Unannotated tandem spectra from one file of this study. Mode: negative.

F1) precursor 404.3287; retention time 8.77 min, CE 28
404.3283: 1000; 360.3019: 97; 374.3176: 47; 402.3122: 27

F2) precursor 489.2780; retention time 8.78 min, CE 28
283.1105: 1000; 284.1143: 140; 489.2768: 122; 326.3062: 80; 135.0441: 69; 71.0130: 68; 61.9874: 62

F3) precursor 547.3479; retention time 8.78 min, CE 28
501.3431: 1000; 150.0413: 791; 61.9874: 778; 469.3105: 340; 502.3455: 276; 282.0842: 240; 101.0236: 205; 235.0820: 186; 96.0081: 177; 278.1146: 172; 89.0235: 154; 71.0129: 140; 59.0130: 130; 133.0499: 127; 161.0450: 119; 113.0234: 112

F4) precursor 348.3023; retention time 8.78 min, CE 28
348.3022: 1000; 151.0744: 51

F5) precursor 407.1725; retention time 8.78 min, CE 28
79.9386: 1000; 95.9335: 368; 80.9464: 240; 325.2164: 141

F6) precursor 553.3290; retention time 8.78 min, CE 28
299.1764: 1000; 553.3290: 747; 509.3386: 455; 174.0917: 297; 251.1650: 285; 61.9874: 254; 207.1749: 210; 233.1909: 182; 300.1799: 170; 277.1808: 162; 428.2438: 150; 510.3411: 135; 257.1662: 106; 245.1655: 103; 448.3558: 85; 183.1748: 78; 124.0759: 67; 343.1660: 56

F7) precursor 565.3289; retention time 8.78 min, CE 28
299.1764: 1000; 565.3272: 847; 61.9874: 777; 521.3381: 461; 174.0918: 329; 263.1652: 250; 219.1750: 196; 245.1908: 176; 300.1796: 174; 289.1816: 150; 440.2439: 145; 522.3409: 143; 245.1653: 98; 257.1655: 71; 124.0759: 69

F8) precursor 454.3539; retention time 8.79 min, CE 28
410.3396: 1000; 408.3226: 802; 409.3431: 722; 117.0660: 302

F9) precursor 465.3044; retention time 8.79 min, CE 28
465.3045: 1000; 96.9591: 849; 51.7019: 44; 51.6991: 20

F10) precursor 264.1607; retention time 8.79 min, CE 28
264.1603: 1000

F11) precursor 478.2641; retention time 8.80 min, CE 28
205.0409: 1000; 143.0402: 388; 63.9615: 284; 112.0395: 235; 112.0758: 95; 205.0045: 69; 206.0442: 69; 117.9722: 60; 73.9822: 49; 99.9853: 42; 144.0486: 40; 86.0602: 26

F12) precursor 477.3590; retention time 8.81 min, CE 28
477.3588: 1000; 205.0409: 862; 143.0402: 351; 63.9615: 250; 431.3531: 195; 112.0759: 72; 432.3563: 57; 117.9721: 48; 73.9823: 47; 206.0445: 43; 53.0412: 43; 163.1120: 38; 99.9851: 37; 144.0483: 36; 459.3485: 27; 413.3412: 27

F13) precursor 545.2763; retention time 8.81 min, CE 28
61.9875: 1000; 163.0759: 865

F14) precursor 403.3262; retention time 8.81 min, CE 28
356.3170: 1000; 84.0445: 311; 61.9874: 293; 357.3209: 204

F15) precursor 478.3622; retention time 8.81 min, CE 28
205.0409: 1000; 143.0402: 432; 478.3630: 312; 63.9615: 294; 431.3531: 212; 112.0758: 107; 206.0441: 76; 117.9721: 72; 432.3559: 69; 73.9822: 52; 99.9853: 51; 53.0413: 44; 413.3421: 39; 163.1121: 38; 144.0487: 37; 459.3489: 32

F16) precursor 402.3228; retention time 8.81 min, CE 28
356.3170: 1000; 84.0445: 250; 357.3199: 200; 402.3203: 125

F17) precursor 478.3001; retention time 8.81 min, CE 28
205.0409: 1000; 143.0402: 403; 63.9615: 281; 431.3533: 260; 112.0394: 110; 432.3575: 91; 112.0758: 89; 478.3000: 89; 117.9720: 71; 206.0440: 63; 53.0412: 55; 413.3421: 53; 163.1119: 52; 73.9822: 50; 99.9853: 41; 144.0487: 39; 459.3485: 39; 205.0045: 29

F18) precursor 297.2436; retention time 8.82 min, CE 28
59.0129: 1000; 297.2435: 979; 295.2277: 125; 249.2228: 39

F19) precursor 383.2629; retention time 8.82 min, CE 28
383.2600: 1000; 365.2516: 224; 327.2342: 191; 381.2884: 191; 79.9387: 149

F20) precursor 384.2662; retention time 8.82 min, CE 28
321.2631: 1000; 384.2661: 881; 365.2524: 878; 382.2505: 452; 253.1994: 333; 333.2798: 330; 293.2306: 293; 366.2557: 260; 320.2495: 227; 322.2664: 220; 63.9615: 166; 364.2400: 161; 287.2743: 119; 59.0130: 115; 334.2828: 101; 71.0128: 97; 331.2639: 97; 111.0440: 95

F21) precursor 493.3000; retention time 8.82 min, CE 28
493.2995: 1000; 96.9592: 207

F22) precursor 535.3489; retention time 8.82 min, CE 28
61.9874: 1000; 326.3063: 215; 489.3420: 187; 71.0129: 164; 471.3250: 58; 398.3277: 56; 327.3102: 54

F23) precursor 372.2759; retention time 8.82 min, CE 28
326.2702: 1000; 88.0394: 665; 370.2953: 614

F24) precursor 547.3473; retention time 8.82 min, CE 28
501.3431: 1000; 161.0446: 722; 101.0234: 629; 113.0234: 315; 502.3469: 274; 71.0128: 231; 59.0129: 217; 61.9874: 182; 85.0284: 124; 73.0285: 102; 547.3473: 93

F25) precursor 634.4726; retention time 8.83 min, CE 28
362.2369: 1000; 588.4676: 904; 84.0445: 577; 589.4716: 283; 298.2390: 257; 363.2399: 210; 330.2106: 171; 100.0395: 166; 504.4060: 165; 328.2858: 160; 632.4948: 153; 61.9874: 150

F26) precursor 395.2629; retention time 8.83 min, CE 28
331.2642: 1000; 395.2626: 348; 332.2672: 218; 116.0708: 195

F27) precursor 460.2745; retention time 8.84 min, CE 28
460.2716: 1000; 125.0348: 604; 135.0112: 541; 89.0058: 297

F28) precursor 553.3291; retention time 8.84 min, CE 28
299.1764: 1000; 553.3285: 761; 509.3382: 540; 61.9875: 461; 174.0918: 327; 251.1652: 301; 207.1748: 250; 428.2438: 194; 300.1794: 186; 510.3418: 178; 233.1909: 151; 277.1803: 150; 257.1658: 111; 245.1657: 108

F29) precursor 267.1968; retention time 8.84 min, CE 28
223.2063: 1000; 267.1965: 319; 224.2093: 190

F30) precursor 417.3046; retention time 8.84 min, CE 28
131.0161: 1000; 327.2726: 993; 93.0004: 620; 71.0129: 564; 73.0286: 451; 373.2755: 413; 328.2754: 274; 343.2683: 265; 399.2939: 208
